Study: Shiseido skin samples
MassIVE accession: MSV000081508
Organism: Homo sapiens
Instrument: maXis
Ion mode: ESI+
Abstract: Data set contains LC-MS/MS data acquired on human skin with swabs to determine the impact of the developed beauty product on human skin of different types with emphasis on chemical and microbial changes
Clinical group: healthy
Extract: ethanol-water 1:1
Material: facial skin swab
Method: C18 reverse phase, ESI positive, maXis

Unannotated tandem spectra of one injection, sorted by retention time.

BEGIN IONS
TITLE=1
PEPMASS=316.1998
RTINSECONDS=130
102.0897 72
123.1141 96
134.0397 16
192.1087 36
225.1222 23
255.8978 26
285.1103 41
297.1539 100
305.9560 40
314.2821 29
END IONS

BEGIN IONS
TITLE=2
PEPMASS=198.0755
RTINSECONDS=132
100.9873 26
152.0611 37
154.0604 100
160.9762 35
174.9831 42
176.0684 87
179.9958 35
181.0822 22
181.9845 26
195.0632 38
END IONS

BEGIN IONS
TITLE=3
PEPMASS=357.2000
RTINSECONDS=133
89.0610 83
101.0551 56
133.0850 100
145.0835 55
171.0929 27
189.1179 68
195.1381 31
196.1262 32
285.1371 34
332.8839 33
END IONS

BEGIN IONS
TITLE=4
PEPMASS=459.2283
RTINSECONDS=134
133.0853 47
153.0535 54
185.0812 44
215.0898 70
229.1060 26
249.0940 23
259.1176 100
273.1358 24
303.1476 24
427.2183 97
END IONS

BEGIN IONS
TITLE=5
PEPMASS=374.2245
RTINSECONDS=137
133.0846 19
241.1385 5
283.8661 8
295.1894 5
334.0150 5
354.1599 6
357.2106 100
358.2106 23
372.2401 6
374.2254 8
END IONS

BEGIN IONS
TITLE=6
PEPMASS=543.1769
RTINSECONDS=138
185.0846 8
231.0549 8
259.0458 8
286.9257 8
347.1075 12
365.1134 9
391.1271 10
409.1358 12
497.1923 100
498.1930 22
END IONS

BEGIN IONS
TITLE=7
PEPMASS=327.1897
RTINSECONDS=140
89.0586 47
90.0607 3
133.0858 100
134.0853 5
177.1102 54
178.1193 3
221.1407 10
222.1433 5
239.1497 19
283.1740 18
END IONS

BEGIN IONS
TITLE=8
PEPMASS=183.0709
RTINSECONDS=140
97.9667 22
125.9574 24
131.9704 22
132.9753 30
133.9753 22
139.0482 34
159.9688 50
159.9913 22
161.0628 100
177.9835 32
END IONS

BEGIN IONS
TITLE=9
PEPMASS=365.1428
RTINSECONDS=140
186.1234 27
271.0633 46
274.9713 34
277.0686 32
305.1538 42
346.2018 37
351.9674 42
355.3019 28
363.1482 100
363.1764 52
END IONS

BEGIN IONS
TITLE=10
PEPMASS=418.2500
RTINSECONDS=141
133.0849 28
145.0846 6
163.0905 4
177.1140 9
189.1110 9
229.0299 4
239.1475 5
349.1867 8
401.2352 100
402.2427 22
END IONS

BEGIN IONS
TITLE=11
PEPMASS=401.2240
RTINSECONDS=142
89.0587 50
101.0593 78
133.0855 100
145.0844 47
177.1118 93
189.1123 40
195.1190 35
239.1561 25
251.1507 34
303.0197 30
END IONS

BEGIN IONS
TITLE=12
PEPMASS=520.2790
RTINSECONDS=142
185.0802 22
195.1226 14
215.0906 23
239.1492 18
259.1172 23
273.1322 18
303.1417 17
347.1680 13
471.2451 100
472.2476 31
END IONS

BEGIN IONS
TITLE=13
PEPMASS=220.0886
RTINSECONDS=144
104.0331 45
131.0847 38
139.0515 43
145.0614 39
152.0598 38
154.0559 45
167.0653 100
176.0657 47
198.0847 87
202.9812 42
END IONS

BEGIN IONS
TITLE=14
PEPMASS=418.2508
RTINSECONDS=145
89.0583 5
133.0842 8
143.0878 3
207.1219 4
239.1512 4
251.1475 6
271.1119 6
401.2378 100
402.2421 18
404.2404 4
END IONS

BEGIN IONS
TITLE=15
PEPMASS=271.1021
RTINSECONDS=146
163.0276 24
168.0549 26
180.0519 21
189.0460 39
202.0684 35
207.0537 43
231.0540 20
233.0823 27
249.1004 65
255.0986 100
END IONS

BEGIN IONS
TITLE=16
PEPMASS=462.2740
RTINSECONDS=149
133.0837 9
145.0885 4
177.1122 3
251.1433 3
303.0865 41
304.0843 9
339.2038 4
393.2111 4
445.2639 100
446.2659 19
END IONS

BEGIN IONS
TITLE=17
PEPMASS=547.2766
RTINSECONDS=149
133.0849 21
153.0544 20
185.0802 23
215.0907 25
239.1469 24
259.1175 77
303.1432 100
304.1484 20
347.1711 33
515.2710 45
END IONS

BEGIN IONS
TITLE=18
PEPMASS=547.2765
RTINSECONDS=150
133.0854 16
153.0532 25
195.1216 15
215.0905 21
259.1167 59
303.1434 100
304.1486 15
347.1689 54
391.1960 19
515.2682 35
END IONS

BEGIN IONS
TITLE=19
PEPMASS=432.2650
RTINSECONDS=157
133.0845 20
142.9658 4
177.1088 8
272.8855 5
309.1866 5
327.1986 7
415.2533 100
415.3385 5
416.2583 23
417.2622 7
END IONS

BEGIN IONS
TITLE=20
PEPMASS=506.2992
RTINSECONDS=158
133.0868 18
145.0862 5
177.1101 15
221.1328 6
239.1470 4
251.1457 6
334.1132 4
442.1501 4
489.2899 100
490.2914 16
END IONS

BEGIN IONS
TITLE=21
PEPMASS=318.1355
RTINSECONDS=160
89.0591 48
109.0260 29
133.0841 42
151.0960 66
153.0563 34
195.1272 63
219.0810 41
259.1161 26
303.1441 75
316.1397 100
END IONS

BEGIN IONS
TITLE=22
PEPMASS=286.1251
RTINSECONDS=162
145.0540 50
152.0562 47
156.0160 68
207.0582 75
210.0430 45
211.0929 77
237.0829 57
242.1047 67
264.1269 83
266.0770 100
END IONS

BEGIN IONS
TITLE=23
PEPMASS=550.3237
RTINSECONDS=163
89.0618 9
101.0600 7
133.0852 16
145.1283 5
177.1063 6
239.1481 8
320.0945 5
533.3186 100
534.3257 31
535.3214 5
END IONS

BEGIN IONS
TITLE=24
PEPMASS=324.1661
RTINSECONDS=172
89.0606 91
125.0557 75
170.9902 51
189.0901 67
195.1222 76
209.0478 50
249.1129 100
259.1018 52
314.0980 59
322.1538 86
END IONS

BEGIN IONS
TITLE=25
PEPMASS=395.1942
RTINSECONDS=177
109.0287 30
133.0836 37
153.0528 47
173.0772 60
217.1042 79
261.1304 100
303.1433 29
305.1569 65
347.1656 46
349.1838 78
END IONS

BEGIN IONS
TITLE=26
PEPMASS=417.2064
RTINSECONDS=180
89.0580 29
153.0522 28
173.0770 55
217.1029 71
261.1298 100
305.1566 70
347.1697 28
349.1807 56
391.1917 34
393.2088 33
END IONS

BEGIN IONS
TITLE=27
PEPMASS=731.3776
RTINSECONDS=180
226.0749 97
291.1324 87
295.1269 83
390.2158 93
506.5478 94
613.1210 99
688.3247 93
728.6627 85
729.3428 90
729.3879 100
END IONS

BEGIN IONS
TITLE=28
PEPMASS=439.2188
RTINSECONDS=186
89.0577 21
109.0275 27
133.0831 26
153.0556 34
195.1217 23
217.1026 68
261.1305 71
305.1549 100
349.1818 55
437.2431 20
END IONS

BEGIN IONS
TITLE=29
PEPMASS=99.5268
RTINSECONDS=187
79.0134 67
80.7842 100
END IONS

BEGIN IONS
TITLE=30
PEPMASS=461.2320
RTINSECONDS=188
133.0836 53
217.1026 69
261.1304 100
285.1319 30
305.1552 64
347.1670 36
349.1792 39
391.1975 52
393.2077 41
435.2164 48
END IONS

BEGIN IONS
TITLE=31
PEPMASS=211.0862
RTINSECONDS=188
107.0751 36
109.1063 43
116.0033 36
124.9706 71
135.1178 100
135.1603 52
151.1164 41
174.9922 36
193.1612 62
194.1597 38
END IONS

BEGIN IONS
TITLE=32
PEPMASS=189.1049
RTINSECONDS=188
97.0983 30
125.0956 100
150.9761 36
162.0070 32
170.9641 19
171.0560 7
171.0975 30
175.1404 14
END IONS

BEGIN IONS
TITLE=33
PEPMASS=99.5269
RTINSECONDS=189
98.5046 27
99.0009 100
END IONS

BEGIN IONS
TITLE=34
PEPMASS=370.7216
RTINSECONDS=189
89.0588 73
131.0669 7
133.0840 100
166.0939 8
177.1109 47
188.1004 9
211.1688 17
221.1360 19
283.1760 14
362.2246 23
END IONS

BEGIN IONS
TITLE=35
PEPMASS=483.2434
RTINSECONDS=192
173.0784 44
217.1041 48
239.1443 39
241.1042 40
261.1282 96
283.1722 40
285.1333 40
305.1549 50
349.1835 100
393.2028 67
END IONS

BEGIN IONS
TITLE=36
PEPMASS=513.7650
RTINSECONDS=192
217.1077 96
261.1291 71
305.1548 87
349.1803 100
361.1831 66
391.1883 53
435.2233 55
437.2306 63
479.2482 71
489.2682 71
END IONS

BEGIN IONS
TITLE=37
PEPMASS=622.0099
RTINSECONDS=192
222.1415 53
239.9490 46
266.9250 55
299.1214 47
369.0356 49
479.9928 47
524.8843 59
592.3420 51
619.3019 100
619.9321 51
END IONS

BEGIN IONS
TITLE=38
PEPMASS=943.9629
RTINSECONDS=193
273.0028 64
371.2133 71
376.1711 64
473.3058 69
501.7549 69
545.0562 91
567.2853 70
640.0781 72
910.2728 100
940.4164 66
END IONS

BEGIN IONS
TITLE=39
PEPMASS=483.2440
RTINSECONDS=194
107.0495 53
261.1347 100
349.1812 62
385.1028 55
393.2034 50
412.1799 53
415.6609 47
428.8575 96
457.2024 77
460.2090 57
END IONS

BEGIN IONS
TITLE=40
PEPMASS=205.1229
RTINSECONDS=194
178.1192 100
179.1787 13
181.0106 10
186.0057 9
192.0790 15
195.0663 30
195.0843 16
196.1256 16
196.1552 12
END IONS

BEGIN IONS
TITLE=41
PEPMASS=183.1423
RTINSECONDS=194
85.0759 6
100.0745 21
130.9644 5
156.1362 100
157.1394 19
159.0562 11
159.9691 10
172.9673 7
177.9752 13
178.9756 6
END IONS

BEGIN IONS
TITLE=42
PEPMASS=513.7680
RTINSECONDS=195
109.0292 36
195.1222 49
217.1061 100
233.0693 46
261.1266 54
305.1584 50
327.2030 56
349.1854 49
393.2094 80
513.7670 48
END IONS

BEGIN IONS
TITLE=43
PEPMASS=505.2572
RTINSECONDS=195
133.0848 70
181.0453 54
189.0404 42
217.1042 73
261.1322 55
305.1584 100
349.1887 44
393.2117 55
437.2260 40
503.1206 40
END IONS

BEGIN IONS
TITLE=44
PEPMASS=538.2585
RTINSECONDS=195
133.0842 50
195.1183 53
217.1110 33
321.1187 32
329.1664 27
349.1795 44
457.2027 31
535.2678 43
535.7696 100
536.2878 58
END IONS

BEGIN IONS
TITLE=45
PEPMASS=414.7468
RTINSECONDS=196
89.0592 63
133.0851 100
166.0881 12
177.1109 73
199.1242 11
210.1167 9
221.1382 23
265.1606 13
283.1733 13
406.2483 10
END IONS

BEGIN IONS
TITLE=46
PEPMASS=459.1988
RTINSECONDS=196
189.0432 17
207.0545 15
233.0705 23
277.0959 11
414.1963 13
425.2213 59
425.7199 23
436.2105 100
436.7162 32
437.2167 18
END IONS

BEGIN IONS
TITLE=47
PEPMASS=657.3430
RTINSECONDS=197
87.0029 35
161.0579 43
163.0789 33
181.0490 100
237.1519 35
329.1095 39
361.1400 34
393.8452 41
579.3060 33
650.6859 42
END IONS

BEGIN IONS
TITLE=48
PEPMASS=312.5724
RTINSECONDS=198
172.0775 18
181.0495 100
183.1076 22
219.0152 23
243.0650 18
283.0481 26
290.9038 21
295.0445 42
301.0730 37
302.0908 19
END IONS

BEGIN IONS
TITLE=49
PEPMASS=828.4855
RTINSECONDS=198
133.0904 36
181.0527 42
322.1136 36
395.1292 40
490.5958 39
529.1177 40
585.7598 43
819.2543 42
825.9620 100
826.9854 58
END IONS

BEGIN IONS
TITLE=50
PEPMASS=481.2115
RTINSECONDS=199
207.0508 16
233.0690 23
251.0769 22
277.0981 34
436.2125 18
447.2382 35
447.7365 29
458.2245 100
458.7269 49
459.2261 13
END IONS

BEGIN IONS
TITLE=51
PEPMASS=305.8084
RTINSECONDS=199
186.0552 29
189.0391 36
205.0959 30
207.0528 91
225.9237 25
233.0676 100
249.1134 34
267.0860 47
271.1243 54
277.0929 87
END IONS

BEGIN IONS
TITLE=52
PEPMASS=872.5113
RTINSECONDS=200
133.0869 100
177.1081 62
221.1479 46
462.2707 24
513.5616 24
588.2115 31
809.4381 26
855.5232 65
856.5141 28
857.5308 32
END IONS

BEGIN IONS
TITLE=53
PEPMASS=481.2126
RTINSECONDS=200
233.0696 85
251.0761 40
262.1229 55
277.0952 86
437.2359 35
447.2353 53
448.2290 45
458.2252 100
458.7285 44
459.2253 35
END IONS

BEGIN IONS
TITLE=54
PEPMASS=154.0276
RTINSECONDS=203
97.9895 11
116.0024 10
117.0042 6
122.1295 10
134.0146 28
142.9838 5
151.0384 100
152.0412 5
END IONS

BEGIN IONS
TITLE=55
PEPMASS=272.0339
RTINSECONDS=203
107.0451 10
151.0408 14
169.0483 54
198.9241 9
215.0599 9
225.0084 10
243.0197 71
255.0289 14
261.0243 100
261.0770 10
END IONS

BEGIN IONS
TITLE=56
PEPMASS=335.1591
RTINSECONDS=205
152.0598 31
161.0608 27
174.0745 31
196.0811 36
218.0954 31
233.0695 66
240.1080 32
251.0795 50
277.0943 61
333.0593 100
END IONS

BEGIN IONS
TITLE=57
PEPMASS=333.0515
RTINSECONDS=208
156.0119 32
207.0512 27
215.1425 36
221.8869 29
234.9394 36
292.9039 35
297.0511 32
304.8914 30
312.9301 35
331.2116 100
END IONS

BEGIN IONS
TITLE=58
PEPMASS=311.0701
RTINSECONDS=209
107.0861 57
108.0396 22
156.0110 100
156.0762 55
175.1430 24
206.0831 40
245.0974 21
254.9064 27
258.9060 29
299.0902 32
END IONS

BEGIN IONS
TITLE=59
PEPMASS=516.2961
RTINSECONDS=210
89.0585 60
131.0693 7
133.0860 100
134.0869 6
175.0960 7
177.1117 67
199.1255 14
221.1392 29
265.1659 7
327.2001 11
END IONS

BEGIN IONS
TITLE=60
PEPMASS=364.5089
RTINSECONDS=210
89.0585 58
133.0868 100
177.1096 50
207.0527 23
218.0965 18
221.1378 28
233.0686 15
240.1128 20
259.0866 17
283.1746 18
END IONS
